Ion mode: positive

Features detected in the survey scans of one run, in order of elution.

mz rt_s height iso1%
576.557 896 2.1e1 -
511.496 896 1.3e1 -
522.499 896 3.4e1 -
582.589 896 2.6e1 -
532.480 896 2.5e1 -
286.906 896 2.4e1 -
540.558 896 2.3e1 -
642.594 896 1.6e1 -
537.517 896 1.6e1 -
686.666 896 1.4e1 -
578.565 897 3.7e1 -
554.558 897 2.4e1 -
156.991 897 1.7e1 -
644.611 897 1.3e1 -
638.646 897 1.2e1 -
633.615 897 1.1e1 -
624.649 898 2.5e1 -
241.882 898 2.0e1 -
607.605 898 1.6e1 -
511.496 898 1.3e1 -
609.602 898 1.0e1 -
535.506 898 1.6e1 -
595.592 898 1.4e1 -
525.510 898 1.3e1 -
647.621 898 1.0e1 -
145.957 899 4.5e1 -
223.989 899 3.3e1 -
536.523 899 2.7e1 -
526.526 899 2.2e1 -
546.509 899 2.0e1 -
448.255 899 1.8e1 -
519.481 899 1.3e1 -
284.910 899 4.8e1 -
648.635 899 2.9e1 -
548.511 899 2.9e1 49
620.616 899 2.8e1 -
532.492 899 2.0e1 -
621.630 899 1.4e1 -
454.437 899 1.2e1 -
124.966 899 1.2e1 -
634.622 900 2.1e1 -
508.276 900 1.9e1 -
611.643 900 1.2e1 -
188.980 900 1.1e1 -
103.956 900 1.1e1 -
592.576 900 3.0e1 -
468.444 900 2.1e1 -
544.488 900 1.8e1 -
496.486 901 2.9e1 -
636.652 901 2.8e1 -
578.570 901 2.6e1 -
554.569 901 2.6e1 -
311.261 901 1.7e1 -
573.517 901 1.5e1 -
125.976 901 1.2e1 -
608.611 901 2.9e1 -
512.522 901 2.4e1 -
593.563 901 2.1e1 -
646.636 901 1.7e1 -
167.989 901 1.6e1 -
555.566 901 1.6e1 -
506.260 901 1.5e1 -
583.613 901 1.5e1 -
692.678 901 1.2e1 -
101.964 901 1.0e1 -
245.881 902 4.6e1 -
542.560 902 1.4e1 -
102.508 902 1.2e1 -
599.479 902 1.2e1 -
634.629 902 3.2e1 -
603.407 902 2.7e1 -
604.587 902 2.5e1 -
554.428 902 2.2e1 -
586.531 902 1.9e1 -
520.489 903 2.5e1 -
632.619 903 2.4e1 -
453.788 903 2.2e1 -
569.576 903 1.9e1 -
183.962 903 1.2e1 -
659.616 903 1.1e1 -
550.529 903 3.6e1 -
560.515 903 2.8e1 -
241.888 903 2.6e1 -
496.493 903 2.5e1 -
494.464 903 2.3e1 -
258.907 903 1.5e1 -
470.472 903 1.3e1 -
530.459 903 1.2e1 -
541.198 904 4.7e1 -
284.912 904 4.5e1 -
636.638 904 2.7e1 -
480.458 904 2.6e1 -
662.649 904 2.2e1 -
504.462 904 1.5e1 -
619.607 904 1.5e1 -
614.587 904 1.4e1 -
561.529 904 1.3e1 -
592.585 904 3.5e1 -
510.505 904 3.1e1 -
618.590 904 3.0e1 -
610.631 904 2.6e1 -
635.621 904 1.7e1 -
672.660 904 1.5e1 -
110.018 905 4.1e1 -
536.518 905 3.6e1 56
140.957 905 2.2e1 -
676.679 905 1.9e1 -
690.699 905 1.7e1 -
591.568 905 1.5e1 -
301.138 905 1.4e1 -
656.615 905 1.4e1 -
631.589 905 1.2e1 -
594.593 905 3.7e1 -
552.547 905 3.6e1 -
496.481 905 3.5e1 -
532.481 905 2.3e1 -
604.575 905 2.1e1 -
302.971 905 1.5e1 -
677.658 905 1.3e1 -
273.168 905 1.3e1 -
564.547 906 3.6e1 -
550.540 906 3.4e1 -
256.917 906 3.3e1 -
598.453 906 1.8e1 -
633.621 906 1.8e1 -
485.285 906 1.5e1 -
597.630 906 1.3e1 -
114.015 906 3.3e1 -
113.966 906 3.0e1 -
286.905 906 2.5e1 -
506.477 906 2.1e1 -
544.484 906 1.5e1 -
215.127 906 1.4e1 -
111.407 906 1.2e1 -
559.380 907 3.6e1 -
622.623 907 3.5e1 -
100.959 907 2.9e1 -
602.562 907 2.8e1 57
577.554 907 1.9e1 -
649.646 907 1.7e1 -
637.649 907 1.5e1 -
533.482 907 1.4e1 -
516.457 907 1.1e1 -
499.510 907 1.0e1 -
546.498 907 2.7e1 -
540.544 907 2.5e1 -
241.884 907 1.7e1 -
661.647 907 1.6e1 -
224.991 907 1.3e1 -
207.017 907 1.2e1 -
712.678 907 1.0e1 -
145.959 908 5.2e1 -
582.590 908 3.1e1 -
144.984 908 5.4e1 -
101.009 908 4.1e1 -
580.574 908 4.1e1 -
634.623 908 2.7e1 -
532.492 908 2.6e1 -
565.546 908 2.3e1 -
535.503 908 2.0e1 -
525.512 908 1.6e1 -
691.453 908 1.2e1 -
165.991 909 5.4e1 -
223.989 909 4.9e1 -
524.520 909 4.0e1 -
522.496 909 3.8e1 -
508.267 909 2.9e1 -
588.543 909 2.6e1 -
616.575 909 2.4e1 -
286.910 909 2.2e1 -
607.595 909 1.9e1 -
163.997 909 1.1e1 -
620.609 909 3.8e1 -
578.563 909 3.4e1 -
579.565 909 2.6e1 -
624.642 909 2.5e1 -
563.531 909 2.2e1 -
518.474 909 1.8e1 -
527.539 909 1.7e1 -
714.694 909 1.2e1 -
468.451 910 2.6e1 -
672.650 910 2.1e1 -
704.704 910 1.6e1 -
142.991 910 5.0e1 -
610.626 910 3.1e1 -
114.017 910 3.0e1 -
543.212 910 2.1e1 -
581.598 910 1.8e1 -
600.553 910 1.8e1 -
207.020 910 1.2e1 -
566.562 911 4.5e1 -
482.470 911 2.6e1 -
117.965 911 2.6e1 -
542.559 911 1.7e1 -
562.532 911 5.2e1 -
520.491 911 3.5e1 -
526.530 911 3.1e1 -
494.463 911 2.8e1 -
532.486 911 2.4e1 -
244.890 911 2.2e1 -
